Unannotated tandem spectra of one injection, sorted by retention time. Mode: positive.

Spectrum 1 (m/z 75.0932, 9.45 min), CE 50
42.154 38
44.140 29
46.065 75
47.068 100
54.601 30
55.558 30
72.678 32

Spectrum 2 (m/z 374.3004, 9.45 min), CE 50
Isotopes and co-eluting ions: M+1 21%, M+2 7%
50.218 79
52.187 77
53.568 71
62.155 100
85.532 85
117.662 88
142.613 91

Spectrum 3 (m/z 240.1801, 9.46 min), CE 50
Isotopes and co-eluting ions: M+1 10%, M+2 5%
55.569 97
65.398 100
73.606 82
94.294 95
221.697 89

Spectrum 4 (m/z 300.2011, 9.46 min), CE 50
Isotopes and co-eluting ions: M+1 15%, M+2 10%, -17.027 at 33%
55.559 84
105.997 94
164.506 93
236.176 100

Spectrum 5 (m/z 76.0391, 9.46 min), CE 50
56.388 100

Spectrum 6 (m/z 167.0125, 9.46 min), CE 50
47.215 37
49.121 38
63.734 37
64.596 41
73.776 40
84.619 56
84.960 100
110.494 43
131.457 48
139.122 56

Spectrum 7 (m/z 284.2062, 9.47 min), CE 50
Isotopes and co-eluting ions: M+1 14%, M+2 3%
94.586 69
181.698 95
281.125 100

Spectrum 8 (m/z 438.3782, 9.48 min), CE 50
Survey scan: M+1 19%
86.167 89
89.060 98
93.688 100
94.659 84
126.876 81
132.492 94

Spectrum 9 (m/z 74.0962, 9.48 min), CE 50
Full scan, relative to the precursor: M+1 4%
46.065 11
74.096 100

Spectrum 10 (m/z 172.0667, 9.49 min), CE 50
41.636 18
46.867 21
49.472 26
54.782 22
58.668 21
60.056 51
77.027 100
126.101 36

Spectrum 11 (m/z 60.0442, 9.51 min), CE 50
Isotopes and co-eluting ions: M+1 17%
42.034 2
43.018 38
60.044 100

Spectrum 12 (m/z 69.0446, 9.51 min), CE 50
49.039 11
52.017 9
69.045 100

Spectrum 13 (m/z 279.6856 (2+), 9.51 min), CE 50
60.081 7
67.054 5
70.065 15
84.081 26
120.081 19
183.149 20
206.152 48
240.170 5
279.686 100
306.217 16

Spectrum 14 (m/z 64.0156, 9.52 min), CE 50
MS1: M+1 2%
40.248 100
42.995 92
56.604 87

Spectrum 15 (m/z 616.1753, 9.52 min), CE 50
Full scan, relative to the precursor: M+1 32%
107.906 11
143.926 13
291.974 11
389.827 10
497.143 51
498.150 69
557.160 67
598.696 11
616.173 100

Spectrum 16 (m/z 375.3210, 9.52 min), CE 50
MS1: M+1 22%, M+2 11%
67.074 90
85.290 83
94.173 96
153.215 89
236.184 100

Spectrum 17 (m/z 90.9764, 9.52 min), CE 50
52.322 91
60.672 97
67.634 100

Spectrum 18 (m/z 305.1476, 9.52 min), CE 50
58.065 40
91.054 100
92.058 56
213.241 38

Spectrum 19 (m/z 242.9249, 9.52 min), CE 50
68.131 100
81.985 90
96.344 93
124.844 92

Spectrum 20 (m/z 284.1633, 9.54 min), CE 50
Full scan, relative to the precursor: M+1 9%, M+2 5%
88.075 14
224.278 14
239.105 100
240.108 15

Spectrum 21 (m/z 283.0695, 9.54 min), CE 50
88.076 11
89.060 6
131.118 15
239.106 100
283.070 57

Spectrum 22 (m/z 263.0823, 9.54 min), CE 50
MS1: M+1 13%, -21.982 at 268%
66.753 36
112.808 36
188.463 38
263.084 100

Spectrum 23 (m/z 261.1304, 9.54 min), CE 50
56.050 23
84.081 24
100.076 48
157.134 100

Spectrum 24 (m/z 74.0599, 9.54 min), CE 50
46.065 100

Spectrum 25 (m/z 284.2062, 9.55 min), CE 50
88.076 10
93.861 6
119.921 5
131.118 14
152.041 5
160.896 6
239.106 100
240.109 29

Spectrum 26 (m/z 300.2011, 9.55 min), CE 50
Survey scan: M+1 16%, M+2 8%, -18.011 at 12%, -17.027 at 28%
96.266 96
142.513 86
225.277 100
228.176 99

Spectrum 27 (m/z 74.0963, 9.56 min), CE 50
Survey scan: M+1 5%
46.065 10
74.096 100

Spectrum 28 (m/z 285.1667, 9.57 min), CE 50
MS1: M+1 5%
240.109 96
241.104 100
261.273 25

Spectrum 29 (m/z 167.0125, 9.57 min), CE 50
75.027 40
84.960 100
138.130 35

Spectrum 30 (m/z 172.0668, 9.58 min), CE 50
45.068 4
60.057 45
77.027 100
78.036 15
107.066 18
126.102 7
154.043 12
172.068 9

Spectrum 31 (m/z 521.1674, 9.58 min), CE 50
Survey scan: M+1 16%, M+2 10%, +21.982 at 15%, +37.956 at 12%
261.088 9
283.070 100

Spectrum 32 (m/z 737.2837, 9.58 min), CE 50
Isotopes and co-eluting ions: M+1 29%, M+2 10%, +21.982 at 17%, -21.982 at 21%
157.133 5
261.088 100

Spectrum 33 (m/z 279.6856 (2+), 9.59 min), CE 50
70.065 14
84.081 21
120.081 20
183.149 20
199.471 6
206.152 41
223.402 6
228.431 8
279.686 100
306.218 13

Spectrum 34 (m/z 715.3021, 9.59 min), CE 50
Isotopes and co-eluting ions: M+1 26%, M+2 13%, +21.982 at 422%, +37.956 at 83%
88.075 5
131.118 12
152.038 4
239.106 100

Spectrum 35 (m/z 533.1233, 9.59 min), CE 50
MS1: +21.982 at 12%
293.010 5
295.025 100
336.051 6
533.125 6

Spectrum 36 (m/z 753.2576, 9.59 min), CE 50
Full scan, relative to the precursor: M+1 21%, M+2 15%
277.061 100
295.064 5
515.152 18

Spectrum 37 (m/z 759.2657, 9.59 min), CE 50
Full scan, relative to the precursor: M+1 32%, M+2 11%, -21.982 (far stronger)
261.087 10
283.070 100

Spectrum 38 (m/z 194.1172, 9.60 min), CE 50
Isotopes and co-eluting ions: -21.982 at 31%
58.065 31
103.986 20
107.049 23
135.044 100
194.118 64

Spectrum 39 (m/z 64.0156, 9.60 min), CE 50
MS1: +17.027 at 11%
44.823 98
47.376 100
55.197 92

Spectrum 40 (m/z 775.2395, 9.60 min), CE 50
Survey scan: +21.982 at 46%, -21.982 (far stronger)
81.997 7
140.944 8
277.056 17
297.022 31
299.049 100
407.025 8
417.214 8
537.127 28

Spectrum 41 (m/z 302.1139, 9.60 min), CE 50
52.943 97
58.912 86
68.971 100
104.920 91
106.934 85
125.898 100
213.771 84
242.110 89
243.130 84
284.263 88

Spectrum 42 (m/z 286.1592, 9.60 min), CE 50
57.412 32
241.104 100

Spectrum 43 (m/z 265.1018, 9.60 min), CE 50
102.953 5
114.072 15
127.144 5
236.240 5
247.092 100

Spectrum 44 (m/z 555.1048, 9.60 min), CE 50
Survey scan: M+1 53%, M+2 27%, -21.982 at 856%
60.215 8
73.585 8
228.434 10
317.008 100
452.939 8

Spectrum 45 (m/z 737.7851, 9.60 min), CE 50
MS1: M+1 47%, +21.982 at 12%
261.088 100
262.091 6

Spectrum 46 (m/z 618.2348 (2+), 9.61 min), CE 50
189.572 19
212.124 19
261.088 100
326.656 19
1011.577 20

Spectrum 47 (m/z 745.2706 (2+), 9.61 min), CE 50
219.967 15
261.088 100
277.062 38
444.343 17
449.614 14
616.619 15

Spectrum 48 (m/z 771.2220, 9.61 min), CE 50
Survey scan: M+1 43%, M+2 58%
295.025 100
336.054 5
533.125 22

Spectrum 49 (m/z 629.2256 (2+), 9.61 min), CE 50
152.861 62
228.430 100
261.088 92

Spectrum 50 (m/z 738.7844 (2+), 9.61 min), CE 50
261.088 100
262.091 38
263.084 15

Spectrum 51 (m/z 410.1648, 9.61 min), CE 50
77.027 16
131.118 14
154.043 8
172.067 10
239.105 100

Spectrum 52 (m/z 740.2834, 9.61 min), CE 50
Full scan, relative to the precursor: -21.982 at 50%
157.134 6
261.088 100
261.123 5
262.091 56
263.084 44
264.087 22

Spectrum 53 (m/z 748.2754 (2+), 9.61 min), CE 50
190.058 19
228.434 29
261.088 100
283.070 96
287.713 20
324.599 25
433.675 19
440.930 19
841.781 22
1042.430 21

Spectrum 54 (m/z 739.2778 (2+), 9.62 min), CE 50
157.133 5
261.088 100
262.091 15
263.084 43

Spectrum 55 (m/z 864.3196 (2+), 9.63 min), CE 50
228.416 5
261.087 100
277.061 56
499.186 11

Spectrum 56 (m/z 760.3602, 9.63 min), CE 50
239.106 94
261.085 20
283.069 100
284.072 38
309.312 18
422.854 19
451.492 22
632.830 20
743.181 20

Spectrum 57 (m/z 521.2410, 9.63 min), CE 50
83.610 10
91.836 10
100.524 11
127.107 10
246.556 10
263.383 10
283.070 100

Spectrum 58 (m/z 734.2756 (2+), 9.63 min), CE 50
186.763 6
228.761 6
239.106 100
240.110 6
277.053 67
371.679 7
515.151 68

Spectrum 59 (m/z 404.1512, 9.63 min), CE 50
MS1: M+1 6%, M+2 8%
74.024 27
121.882 25
239.107 100
240.108 70

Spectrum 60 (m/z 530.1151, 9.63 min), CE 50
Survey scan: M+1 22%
64.053 11
157.134 17
222.075 10
233.974 13
262.007 34
263.010 41
292.021 11
293.024 100
294.027 16
506.826 14

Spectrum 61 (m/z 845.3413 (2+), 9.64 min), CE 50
154.498 8
228.424 9
239.106 100
261.088 74
385.022 9
499.181 10
532.537 8
537.723 9
883.260 9
1020.908 10

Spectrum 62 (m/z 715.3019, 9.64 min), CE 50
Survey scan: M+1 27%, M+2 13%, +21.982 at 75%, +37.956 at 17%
88.076 16
131.118 30
181.780 10
239.106 100
240.109 63
241.102 55
242.106 32

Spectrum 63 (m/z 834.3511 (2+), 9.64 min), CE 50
239.077 8
239.106 100
239.137 5
947.723 4

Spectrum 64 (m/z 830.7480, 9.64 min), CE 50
139.204 98
141.797 95
160.873 95
195.422 100
358.460 92

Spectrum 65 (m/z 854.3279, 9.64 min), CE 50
131.118 11
239.106 100
240.108 14
241.103 7
277.061 50
278.061 7
498.152 9
515.152 8
557.163 13
616.176 13

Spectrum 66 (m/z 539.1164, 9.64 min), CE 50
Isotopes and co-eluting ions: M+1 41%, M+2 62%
97.076 5
128.095 13
233.294 4
270.972 5
299.002 9
301.019 100
301.058 6
495.330 4
498.890 5
539.119 10

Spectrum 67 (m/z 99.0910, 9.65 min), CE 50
41.559 83
45.551 83
65.533 79
66.805 74
95.329 100

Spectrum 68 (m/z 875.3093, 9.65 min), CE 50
95.427 84
114.367 86
146.155 90
470.687 100
694.958 80

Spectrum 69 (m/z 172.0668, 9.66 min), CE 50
60.057 47
77.027 100
78.036 17
107.066 15
126.102 12
154.044 19
157.202 8

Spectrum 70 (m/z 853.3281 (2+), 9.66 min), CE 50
239.106 100
240.107 6
277.060 50
278.063 4
515.152 10
616.170 4

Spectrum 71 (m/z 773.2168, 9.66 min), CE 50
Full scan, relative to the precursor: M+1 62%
295.025 27
296.025 35
297.021 100
298.024 73
393.472 9
535.128 12
536.125 40
565.969 11

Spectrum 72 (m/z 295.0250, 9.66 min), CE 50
62.950 7
97.041 8
198.523 7
295.026 100

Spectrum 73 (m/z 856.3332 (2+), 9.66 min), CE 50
156.912 27
157.404 29
166.183 26
228.429 31
239.105 46
261.088 100
305.014 34

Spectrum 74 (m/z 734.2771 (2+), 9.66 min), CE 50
239.106 100
261.089 15
263.486 15
277.053 43
294.679 15
515.154 51
517.148 23
846.668 16

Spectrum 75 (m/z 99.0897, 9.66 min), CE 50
42.499 100
59.079 92
83.249 96

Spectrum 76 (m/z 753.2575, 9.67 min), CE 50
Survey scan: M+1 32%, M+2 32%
277.061 100
515.150 6

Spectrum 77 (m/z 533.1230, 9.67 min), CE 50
264.978 4
293.009 5
295.025 100
336.053 5
533.125 6

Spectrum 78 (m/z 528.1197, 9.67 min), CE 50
72.811 40
80.823 45
183.950 43
195.649 42
260.014 100
290.024 39

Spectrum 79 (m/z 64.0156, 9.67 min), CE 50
41.431 90
43.226 88
45.411 89
48.099 100
51.127 90
53.538 99
57.516 89
59.558 96
59.611 90
61.774 93

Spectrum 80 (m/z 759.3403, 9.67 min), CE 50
168.953 20
239.105 40
240.793 19
283.070 100
551.812 21

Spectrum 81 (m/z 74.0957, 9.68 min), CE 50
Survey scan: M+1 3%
46.065 12
56.049 1
74.096 100

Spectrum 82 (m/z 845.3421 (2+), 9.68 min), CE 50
218.221 46
239.106 100
250.038 47
261.089 72
368.463 43
408.479 48
420.830 46
565.025 47
1262.630 47
1293.250 55

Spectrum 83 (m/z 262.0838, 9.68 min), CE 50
58.916 38
62.026 33
158.137 100

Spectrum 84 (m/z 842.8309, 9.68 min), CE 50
101.163 76
111.096 97
112.268 86
112.300 100

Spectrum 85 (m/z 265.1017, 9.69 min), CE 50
58.921 5
61.936 4
114.073 11
247.092 100

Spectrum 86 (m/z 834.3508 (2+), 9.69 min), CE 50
239.106 100
240.108 22
241.103 19
621.253 11
746.330 10
858.269 11
1214.417 12

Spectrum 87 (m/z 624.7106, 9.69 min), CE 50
148.085 76
239.108 100
323.373 86
458.015 81

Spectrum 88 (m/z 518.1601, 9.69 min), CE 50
90.665 59
97.605 65
102.733 67
112.316 76
214.367 69
215.754 60
279.059 100
311.565 60

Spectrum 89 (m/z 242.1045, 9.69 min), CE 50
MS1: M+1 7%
70.065 83
84.081 28
88.076 71
92.049 26
99.092 31
131.118 100

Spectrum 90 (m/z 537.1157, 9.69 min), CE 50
58.999 7
205.012 7
297.024 37
299.017 100

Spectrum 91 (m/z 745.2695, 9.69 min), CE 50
110.137 45
116.068 54
249.131 47
261.088 100
349.938 42
433.256 49

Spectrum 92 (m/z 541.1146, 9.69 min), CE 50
128.094 13
135.078 7
220.107 9
272.972 10
303.017 100
312.160 7
541.110 11

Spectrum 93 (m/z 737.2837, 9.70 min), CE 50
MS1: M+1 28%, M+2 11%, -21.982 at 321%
157.133 4
261.088 100

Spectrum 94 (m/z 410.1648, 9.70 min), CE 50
77.027 16
77.943 9
131.118 13
172.066 9
239.106 100

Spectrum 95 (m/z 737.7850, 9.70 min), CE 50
157.133 4
261.088 100
262.090 5

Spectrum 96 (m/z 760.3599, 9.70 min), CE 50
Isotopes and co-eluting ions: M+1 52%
140.637 21
239.105 100
283.070 35

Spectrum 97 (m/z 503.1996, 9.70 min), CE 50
112.100 4
114.072 6
239.106 31
247.091 100
247.122 7
265.101 7

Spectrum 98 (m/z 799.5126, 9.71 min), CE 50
84.736 96
94.599 100
110.086 97

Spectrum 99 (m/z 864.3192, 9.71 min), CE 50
94.057 16
159.180 13
216.845 15
261.088 100
277.061 49

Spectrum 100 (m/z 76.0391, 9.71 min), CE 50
50.102 71
76.039 100

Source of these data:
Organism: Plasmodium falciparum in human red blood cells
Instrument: Thermo Orbitrap Exploris 240
Run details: material: red blood cells; time: 12 h; health: infected; dose: 41 µM; strain: PfD7-GFP; chromatography: HILIC; Atlantis Premier BEH Z-HILIC (100 x 2.1mm, 1.7um)
Title: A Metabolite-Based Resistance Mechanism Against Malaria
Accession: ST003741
